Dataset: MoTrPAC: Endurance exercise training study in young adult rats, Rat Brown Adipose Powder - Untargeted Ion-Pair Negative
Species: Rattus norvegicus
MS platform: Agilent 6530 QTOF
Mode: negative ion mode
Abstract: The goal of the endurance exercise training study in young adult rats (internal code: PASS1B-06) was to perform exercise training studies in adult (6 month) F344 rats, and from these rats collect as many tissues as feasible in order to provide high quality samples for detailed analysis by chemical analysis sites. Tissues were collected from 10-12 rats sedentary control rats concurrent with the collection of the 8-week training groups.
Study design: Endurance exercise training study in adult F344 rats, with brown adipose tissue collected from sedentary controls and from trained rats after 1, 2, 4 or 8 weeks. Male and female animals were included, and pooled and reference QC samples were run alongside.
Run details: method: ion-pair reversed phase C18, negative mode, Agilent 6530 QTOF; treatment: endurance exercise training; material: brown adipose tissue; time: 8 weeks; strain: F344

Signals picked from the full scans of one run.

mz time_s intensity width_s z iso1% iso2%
147.031 357 2.4e4 6 - - -
541.790 357 2.3e4 4 - - -
129.021 357 1.8e4 6 - - -
443.814 357 1.6e4 4 1 23 -
316.036 357 1.3e4 5 - - -
194.948 358 1.1e5 6 - - -
624.802 358 1.7e4 7 - - -
96.971 359 1.1e5 6 - - -
176.937 359 5.9e4 6 - - -
292.924 359 4.3e4 6 - - -
78.960 359 3.5e4 6 - - -
314.906 359 3.3e4 7 - - -
412.883 359 2.8e4 6 - - -
390.901 359 1.9e4 6 - - -
526.825 359 1.8e4 7 - - -
216.929 359 1.7e4 8 - - -
630.817 359 1.3e4 7 - - -
744.759 361 1.7e4 6 - - -
532.841 361 1.6e4 8 - - -
134.895 364 1.7e5 14 - - -
136.892 364 5.5e4 14 - - -
135.895 364 2.1e4 13 - - -
399.948 365 1.4e4 13 1 33 64
70.947 369 1.5e4 17 - - -
217.003 378 1.4e4 6 1 12 -
259.022 380 2.6e4 7 1 6 4
89.025 384 6.7e4 9 1 4 1
201.038 386 5.0e4 9 1 7 2
307.035 386 3.0e4 9 1 11 3
419.049 386 2.1e4 9 1 12 6
313.052 386 1.9e4 8 1 16 -
277.024 387 1.7e4 6 1 10 -
389.037 387 1.2e4 5 1 17 -
247.014 389 1.7e4 9 1 9 -
171.027 389 1.2e4 7 - - -
299.006 393 1.8e4 15 - - -
217.003 395 4.2e4 16 1 9 -
289.033 395 2.4e4 7 - - -
381.009 395 1.4e4 13 - - -
234.976 396 1.9e4 20 1 13 -
265.043 397 3.0e4 7 - - -
955.972 399 3.9e4 7 1 25 38
1037.931 399 3.1e4 6 1 35 10
1051.946 399 2.8e4 6 1 35 -
96.970 399 2.6e4 10 - - -
443.074 399 1.7e4 6 1 19 35
980.017 400 2.3e5 6 1 21 5
203.083 400 7.3e4 6 1 15 34
116.929 400 3.8e4 15 - - -
285.086 400 2.5e4 6 1 16 33
141.017 400 2.1e4 14 - - -
130.944 400 2.0e4 14 - - -
361.072 400 1.9e4 7 1 23 41
249.055 400 1.3e4 6 - - -
59.014 400 1.3e4 18 - - -
271.037 400 1.3e4 5 - - -
350.978 403 2.4e4 10 1 9 -
274.992 403 1.5e4 11 - - -
462.977 404 2.6e4 7 - - -
268.977 404 1.5e4 9 - - -
558.999 405 2.9e4 8 1 12 7
253.010 405 2.7e4 10 1 8 -
386.985 405 2.4e4 9 - - -
328.996 405 1.3e4 9 - - -
343.021 406 1.2e6 5 1 7 2
171.007 406 5.7e5 6 1 4 2
537.016 406 1.6e5 6 1 11 5
365.002 406 1.6e5 8 1 8 3
78.960 406 7.4e4 7 - - -
709.030 406 7.2e4 5 1 15 6
903.026 406 4.0e4 5 1 19 9
515.034 406 3.3e4 5 - - -
731.012 406 3.2e4 7 1 16 6
440.989 406 2.6e4 7 1 11 -
472.063 406 2.5e4 5 1 19 -
552.983 406 2.4e4 7 1 11 7
1091.004 406 2.2e4 5 1 58 17
1097.020 406 1.9e4 5 1 28 12
897.009 406 1.7e4 5 1 21 12
724.996 406 1.7e4 6 1 15 -
398.940 406 1.6e4 7 - - -
286.948 406 1.5e4 8 1 9 45
918.992 406 1.5e4 6 1 20 15
570.954 406 1.4e4 6 1 17 42
925.007 406 1.4e4 7 1 18 -
270.932 407 3.9e4 10 1 17 -
746.978 407 1.3e4 7 1 17 10
330.974 409 1.9e4 5 1 15 46
297.036 410 7.6e4 5 1 7 -
103.040 410 3.0e4 4 - - -
491.032 410 2.0e4 5 1 12 -
485.015 410 1.9e4 5 - - -
423.065 410 1.6e4 4 - - -
417.049 410 1.6e4 4 - - -
379.039 410 1.3e4 4 - - -
373.024 410 1.3e4 5 - - -
229.069 411 1.4e4 4 - - -
385.971 415 3.9e4 4 - - -
473.062 416 7.8e4 4 - - -
495.042 416 1.2e4 6 - - -
